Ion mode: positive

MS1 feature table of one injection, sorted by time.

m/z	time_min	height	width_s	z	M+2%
661.630	16.25	2.8e1	6	-	-
561.527	16.25	2.4e1	5	-	-
689.673	16.25	2.0e1	5	-	-
105.955	16.25	1.4e1	5	-	-
170.101	16.25	1.2e1	5	-	-
662.648	16.26	3.8e1	9	-	-
617.575	16.26	2.7e1	14	-	-
103.963	16.26	2.4e1	7	-	-
339.342	16.26	1.8e1	3	-	-
508.488	16.26	1.7e1	4	-	-
715.662	16.26	1.4e1	3	-	-
468.460	16.26	9.1e0	4	-	-
595.602	16.27	3.1e1	5	-	-
609.620	16.27	2.6e1	4	-	-
142.992	16.27	8.9e0	4	-	-
688.659	16.28	3.2e1	6	-	-
652.642	16.28	3.0e1	3	-	-
583.599	16.28	2.2e1	12	-	-
704.688	16.28	2.1e1	5	-	-
355.295	16.28	1.7e1	5	-	-
519.460	16.28	1.1e1	5	-	-
625.644	16.29	2.6e1	4	-	-
570.481	16.29	2.6e1	2	-	-
525.517	16.29	2.4e1	4	-	-
102.089	16.29	1.4e1	3	-	-
741.696	16.29	1.1e1	6	-	-
674.656	16.29	3.5e1	8	-	-
551.525	16.29	2.6e1	3	-	-
587.523	16.29	2.4e1	4	-	-
563.525	16.29	2.4e1	9	-	-
927.233	16.29	2.2e1	6	-	-
518.472	16.29	1.6e1	6	-	-
605.582	16.30	3.4e1	3	-	-
560.524	16.30	2.7e1	5	-	-
575.529	16.30	2.6e1	3	-	-
700.661	16.30	2.4e1	4	-	-
537.519	16.30	2.4e1	5	-	-
215.127	16.30	1.0e1	4	-	-
672.625	16.31	3.4e1	4	-	-
667.666	16.31	1.9e1	5	-	-
585.491	16.31	1.7e1	8	-	-
619.593	16.32	3.5e1	9	-	-
103.960	16.32	3.3e1	5	-	-
184.990	16.32	2.9e1	10	-	-
601.552	16.32	2.1e1	5	-	-
482.467	16.32	2.0e1	6	-	-
673.656	16.32	1.6e1	5	-	-
523.507	16.33	1.8e1	3	-	-
639.212	16.33	1.2e1	3	-	-
685.636	16.34	1.6e1	5	-	-
223.997	16.34	1.3e1	4	-	-
170.098	16.34	1.3e1	10	-	-
546.502	16.35	2.2e1	10	-	-
532.483	16.35	2.1e1	4	-	-
149.028	16.35	1.4e1	6	-	-
497.480	16.35	1.1e1	2	-	-
611.515	16.35	1.1e1	5	-	-
551.541	16.35	2.3e1	3	-	-
683.645	16.35	1.4e1	3	-	-
562.540	16.36	3.5e1	8	-	-
658.608	16.36	2.9e1	9	-	-
631.594	16.36	2.8e1	5	-	-
508.495	16.36	2.3e1	5	-	-
640.208	16.36	1.7e1	3	-	-
492.460	16.36	1.5e1	6	-	-
113.016	16.36	1.3e1	4	-	-
493.456	16.36	8.1e0	4	-	-
540.544	16.37	3.1e1	4	-	-
676.672	16.37	2.8e1	4	-	-
577.543	16.37	2.8e1	3	-	-
273.171	16.37	2.7e1	7	-	-
534.488	16.37	2.6e1	4	-	-
687.650	16.38	2.1e1	4	-	-
526.427	16.38	1.1e1	6	-	-
143.964	16.39	2.9e1	9	-	-
217.112	16.39	1.6e1	5	-	-
506.466	16.39	1.4e1	3	-	-
664.663	16.40	4.1e1	7	-	-
635.614	16.40	3.6e1	7	-	-
524.518	16.40	3.6e1	10	-	-
602.562	16.40	3.5e1	14	-	-
610.628	16.40	3.4e1	5	-	-
593.583	16.40	3.4e1	8	-	-
579.573	16.40	2.8e1	4	-	-
143.959	16.40	2.0e1	4	-	-
466.411	16.40	1.6e1	4	-	-
544.494	16.40	1.4e1	4	-	-
718.697	16.40	1.3e1	3	-	-
512.521	16.40	2.7e1	10	-	-
533.487	16.40	2.2e1	4	-	-
406.332	16.40	2.1e1	5	-	-
112.518	16.40	1.0e1	10	-	-
575.412	16.40	8.1e0	9	-	-
596.603	16.41	4.1e1	10	-	-
619.586	16.41	2.9e1	4	-	-
556.575	16.41	1.8e1	6	-	-
727.651	16.41	7.5e0	4	-	-
577.531	16.42	2.7e1	5	-	-
657.592	16.42	2.1e1	6	-	-
736.754	16.42	1.3e1	5	-	-
157.085	16.42	1.3e1	7	-	-
514.536	16.42	1.2e1	8	-	-
241.889	16.42	7.7e0	9	-	-
632.597	16.43	4.2e1	5	-	-
102.129	16.43	4.0e1	13	-	-
548.501	16.43	3.2e1	7	-	-
565.547	16.43	3.1e1	5	-	-
603.564	16.43	3.0e1	3	-	-
684.649	16.43	2.3e1	6	-	-
573.508	16.43	2.1e1	11	-	-
145.959	16.43	1.5e1	3	-	-
336.329	16.43	1.1e1	5	-	-
614.181	16.43	6.1e0	6	-	-
646.615	16.44	4.1e1	3	-	-
616.580	16.44	3.5e1	10	-	-
630.599	16.44	3.3e1	4	-	-
673.641	16.44	2.4e1	4	-	-
539.536	16.44	2.2e1	5	-	-
141.966	16.44	2.1e1	6	-	-
243.886	16.44	1.8e1	10	-	-
438.383	16.44	8.5e0	5	-	-
638.655	16.45	4.2e1	4	-	-
689.667	16.45	2.2e1	6	-	-
928.247	16.45	9.1e0	6	-	-
500.515	16.45	9.1e0	5	-	-
576.554	16.46	4.1e1	5	-	-
146.986	16.46	3.8e1	10	-	-
102.132	16.46	3.6e1	4	-	-
621.617	16.46	3.3e1	5	-	-
666.671	16.46	3.3e1	7	-	-
526.532	16.46	2.8e1	11	-	-
631.588	16.46	2.7e1	5	-	-
682.632	16.46	2.1e1	3	-	-
498.504	16.46	2.0e1	7	-	-
453.796	16.46	1.5e1	5	-	-
575.548	16.46	1.4e1	4	-	-
142.099	16.46	8.1e0	5	-	-
591.563	16.46	3.3e1	7	-	-
538.530	16.46	3.3e1	4	-	-
536.503	16.46	2.6e1	3	-	-
391.297	16.46	2.2e1	5	-	-
443.334	16.46	1.8e1	7	-	-
613.175	16.46	1.6e1	3	-	-
581.576	16.47	3.3e1	12	-	-
649.633	16.47	2.8e1	11	-	-
215.131	16.47	1.8e1	9	-	-
579.554	16.48	3.1e1	8	-	-
522.498	16.48	2.9e1	8	-	-
577.555	16.48	2.8e1	3	-	-
683.631	16.48	1.9e1	8	-	-
764.693	16.48	1.5e1	4	-	-
531.482	16.48	1.3e1	9	-	-
721.582	16.48	1.3e1	3	-	-
610.616	16.49	4.3e1	4	-	-
112.019	16.49	4.2e1	5	-	-
695.626	16.49	2.2e1	6	-	-
601.534	16.49	2.1e1	4	-	-
693.665	16.49	2.0e1	3	-	-
518.471	16.49	1.2e1	5	-	-
630.587	16.51	3.8e1	9	-	-
611.193	16.51	2.9e1	3	-	-
539.524	16.51	2.0e1	5	-	-
736.729	16.51	1.5e1	5	-	-
636.629	16.51	4.1e1	4	-	-
553.554	16.51	2.7e1	5	-	-
413.267	16.51	1.9e1	6	-	-
927.214	16.51	1.2e1	3	-	-
490.429	16.51	9.1e0	3	-	-
721.743	16.51	8.1e0	5	-	-
436.364	16.51	7.1e0	3	-	-
607.594	16.52	3.7e1	17	-	-
609.616	16.52	2.9e1	6	-	-
579.569	16.52	2.7e1	8	-	-
563.538	16.52	2.6e1	5	-	-
509.483	16.52	1.6e1	5	-	-
693.697	16.52	1.2e1	4	-	-
617.474	16.52	7.1e0	4	-	-
112.521	16.52	4.4e0	4	-	-
576.535	16.53	3.5e1	3	-	-
603.566	16.53	3.1e1	5	-	-
182.199	16.53	2.9e1	4	-	-
629.567	16.53	2.5e1	9	-	-
143.961	16.53	2.3e1	7	-	-
324.325	16.53	1.6e1	4	-	-
129.990	16.53	1.2e1	9	-	-
656.498	16.53	1.2e1	6	-	-
664.677	16.54	3.4e1	4	-	-
548.518	16.54	2.7e1	6	-	-
659.612	16.54	2.2e1	6	-	-
564.540	16.55	4.3e1	3	-	-
540.535	16.55	3.5e1	5	-	-
610.191	16.55	2.9e1	6	-	-
498.495	16.55	2.4e1	3	-	-
712.666	16.55	1.7e1	7	-	-
613.539	16.55	1.5e1	4	-	-
141.001	16.55	1.2e1	10	-	-
628.578	16.56	2.3e1	9	-	-
708.720	16.56	1.8e1	3	-	-
733.667	16.56	1.2e1	3	-	-
259.157	16.56	1.1e1	6	-	-
621.601	16.57	3.4e1	10	-	-
146.982	16.57	3.3e1	6	-	-
574.526	16.57	2.9e1	4	-	-
600.549	16.57	2.4e1	4	-	-
139.995	16.57	2.3e1	4	-	-
549.495	16.57	2.3e1	5	-	-
583.612	16.57	2.1e1	4	-	-
158.968	16.57	8.9e0	5	-	-
648.632	16.57	4.1e1	7	-	-
609.605	16.57	3.6e1	4	-	-
537.510	16.57	2.3e1	6	-	-
494.479	16.57	1.4e1	18	-	-
526.423	16.57	1.0e1	5	-	-
715.188	16.57	9.1e0	7	-	-
587.518	16.58	2.4e1	4	-	-
508.479	16.58	2.2e1	19	-	-
406.330	16.58	2.1e1	7	-	-
510.498	16.58	1.8e1	6	-	-
136.027	16.58	1.5e1	5	-	-
170.098	16.58	1.3e1	7	-	-
124.090	16.58	1.3e1	8	-	-
491.448	16.58	9.1e0	6	-	-
100.085	16.58	6.1e0	5	-	-
588.543	16.59	3.3e1	3	-	-
642.597	16.59	2.4e1	19	-	-
643.573	16.59	2.1e1	7	-	-
683.645	16.59	2.1e1	5	-	-
682.630	16.59	1.8e1	3	-	-
725.669	16.59	1.1e1	6	-	-
477.405	16.59	8.1e0	4	-	-
440.366	16.59	4.1e0	6	-	-
676.675	16.60	4.2e1	5	-	-
614.555	16.60	2.7e1	4	-	-
589.553	16.60	2.4e1	5	-	-
661.629	16.60	2.2e1	4	-	-
694.698	16.60	1.9e1	5	-	-
505.452	16.60	1.4e1	4	-	-
619.598	16.61	3.2e1	4	-	-
631.584	16.61	2.3e1	5	-	-
511.497	16.61	1.8e1	5	-	-
712.659	16.61	1.2e1	4	-	-
105.950	16.61	8.9e0	4	-	-
617.449	16.61	6.0e0	5	-	-
578.567	16.62	4.2e1	11	-	-
646.631	16.62	3.6e1	9	-	-
581.579	16.62	3.3e1	6	-	-
647.621	16.62	3.1e1	6	-	-
534.506	16.62	2.9e1	5	-	-
548.520	16.62	2.6e1	5	-	-
565.554	16.62	2.6e1	6	-	-
229.145	16.62	1.1e1	4	-	-
517.434	16.62	1.0e1	5	-	-
769.661	16.62	7.3e0	3	-	-
609.615	16.62	4.2e1	7	-	-
576.550	16.62	3.7e1	5	-	-
567.564	16.62	3.3e1	8	-	-
660.640	16.62	3.2e1	11	-	-
574.541	16.62	2.9e1	4	-	-
631.596	16.62	2.6e1	3	-	-
674.644	16.62	2.3e1	4	-	-
466.429	16.62	1.9e1	5	-	-
611.520	16.62	1.6e1	3	-	-
746.720	16.62	1.4e1	5	-	-
580.585	16.63	4.3e1	5	-	-
621.613	16.63	3.9e1	4	-	-
562.525	16.63	3.3e1	4	-	-
215.128	16.63	1.6e1	5	-	-
620.618	16.64	3.9e1	5	-	-
596.616	16.64	3.9e1	3	-	-
610.632	16.64	3.5e1	8	-	-
273.175	16.64	3.2e1	11	-	-
589.544	16.64	2.2e1	4	-	-
651.660	16.64	2.1e1	7	-	-
528.545	16.64	1.3e1	4	-	-
157.084	16.64	1.0e1	6	-	-
533.473	16.65	1.8e1	7	-	-
355.292	16.65	9.3e0	6	-	-
102.070	16.65	8.1e0	4	-	-
552.551	16.66	3.8e1	9	-	-
520.478	16.66	2.2e1	4	-	-
103.960	16.67	2.5e1	10	-	-
649.648	16.67	2.5e1	3	-	-
184.992	16.67	1.7e1	8	-	-
481.437	16.67	1.2e1	8	-	-
182.195	16.68	3.7e1	8	-	-
783.575	16.68	3.1e1	3	-	-
672.638	16.68	3.0e1	6	-	-
522.500	16.68	2.9e1	16	-	-
575.524	16.68	2.4e1	4	-	-
539.538	16.68	1.3e1	5	-	-
632.613	16.69	4.1e1	6	-	-
582.577	16.69	3.9e1	5	-	-
623.620	16.69	3.4e1	5	-	-
510.501	16.69	2.2e1	4	-	-
639.651	16.69	2.0e1	5	-	-
744.701	16.69	1.4e1	4	-	-
742.687	16.69	1.1e1	4	-	-
528.438	16.69	6.1e0	2	-	-
564.548	16.70	3.7e1	8	-	-
688.655	16.70	3.1e1	4	-	-
601.537	16.70	2.5e1	5	-	-
496.478	16.70	2.2e1	6	-	-
173.075	16.70	7.1e0	5	-	-
677.682	16.71	1.8e1	7	-	-
622.626	16.72	4.3e1	8	-	-
102.130	16.72	4.1e1	11	-	-
552.542	16.72	3.5e1	5	-	-
560.506	16.72	2.3e1	4	-	-
597.627	16.72	1.3e1	3	-	-
102.074	16.72	1.0e1	7	-	-
588.552	16.73	3.0e1	3	-	-
647.631	16.73	2.5e1	4	-	-
355.296	16.73	1.3e1	10	-	-
577.540	16.73	3.0e1	5	-	-
645.601	16.73	2.9e1	9	-	-
616.566	16.74	3.6e1	8	-	-
660.640	16.74	3.3e1	7	-	-
635.629	16.74	3.3e1	5	-	-
702.684	16.74	2.4e1	5	-	-
217.106	16.74	2.4e1	6	-	-
406.330	16.74	1.8e1	3	1	-
671.628	16.74	1.7e1	4	-	-
498.512	16.74	1.6e1	5	-	-
477.408	16.74	1.1e1	7	-	-
558.508	16.74	1.0e1	6	-	-
536.515	16.75	3.3e1	16	-	-
682.631	16.75	2.8e1	7	-	-
715.693	16.75	1.5e1	4	-	-
770.725	16.75	1.3e1	4	-	-
571.477	16.75	1.3e1	3	-	-
744.734	16.75	9.6e0	4	-	-
579.568	16.76	3.3e1	4	-	-
589.538	16.76	3.1e1	3	-	-
690.661	16.76	3.1e1	5	-	-
563.523	16.76	2.4e1	11	-	-
519.464	16.76	1.6e1	10	-	-
698.601	16.76	1.2e1	4	-	-
596.607	16.77	4.1e1	10	-	-
674.650	16.77	3.0e1	4	-	-
657.600	16.77	2.4e1	5	-	-
601.550	16.77	2.3e1	7	-	-
681.599	16.77	1.5e1	5	-	-
653.567	16.77	1.1e1	6	-	-
578.556	16.78	4.3e1	9	-	-
552.553	16.78	4.1e1	8	-	-
611.636	16.78	2.0e1	4	-	-
124.087	16.78	1.2e1	3	-	-
422.353	16.78	1.2e1	6	-	-
717.680	16.78	1.2e1	4	-	-
538.174	16.79	3.7e1	4	-	-
541.125	16.79	2.0e1	4	-	-
610.624	16.79	3.9e1	5	-	-
619.586	16.79	3.5e1	3	-	-
436.358	16.79	2.2e1	5	-	-
509.480	16.79	1.3e1	3	-	-
526.419	16.79	1.2e1	4	-	-
678.691	16.80	2.6e1	5	-	-
649.637	16.80	2.6e1	3	-	-
550.180	16.80	1.4e1	4	-	-
714.681	16.80	1.4e1	6	-	-
626.550	16.80	9.1e0	6	-	-
773.756	16.80	8.1e0	6	-	-
803.550	16.80	8.1e0	4	-	-
550.529	16.81	3.9e1	16	-	-
590.569	16.81	3.5e1	3	-	-
609.603	16.81	3.5e1	8	-	-
146.986	16.81	3.4e1	9	-	-
605.583	16.81	3.2e1	14	-	-
644.597	16.81	3.0e1	4	-	-
562.538	16.81	2.9e1	4	-	-
603.563	16.81	2.8e1	4	-	-
542.144	16.81	9.1e0	4	-	-
526.537	16.82	2.9e1	10	-	-
512.519	16.82	1.9e1	7	-	-
633.610	16.83	3.3e1	4	-	-
399.306	16.83	1.7e1	7	-	-
170.098	16.83	1.6e1	5	-	-
712.639	16.83	1.4e1	4	-	-
544.468	16.83	1.3e1	3	-	-
674.649	16.84	3.2e1	3	-	-
579.550	16.84	2.8e1	4	-	-
498.501	16.84	1.8e1	6	-	-
542.582	16.84	1.5e1	4	-	-
229.142	16.84	1.4e1	5	-	-
514.529	16.84	9.1e0	6	-	-
217.110	16.84	1.9e1	4	-	-
171.153	16.84	1.2e1	3	-	-
530.468	16.84	1.2e1	4	-	-
575.402	16.84	9.1e0	9	-	-
662.650	16.85	3.4e1	4	-	-
665.664	16.85	2.3e1	5	-	-
484.488	16.85	1.5e1	5	-	-
339.363	16.85	1.1e1	4	-	-
762.735	16.85	9.9e0	6	-	-
470.481	16.85	9.1e0	8	-	-
185.117	16.85	7.1e0	5	-	-
644.604	16.86	3.4e1	5	-	-
657.593	16.86	2.3e1	7	-	-
414.271	16.86	2.1e1	7	-	-
508.478	16.86	1.6e1	4	-	-
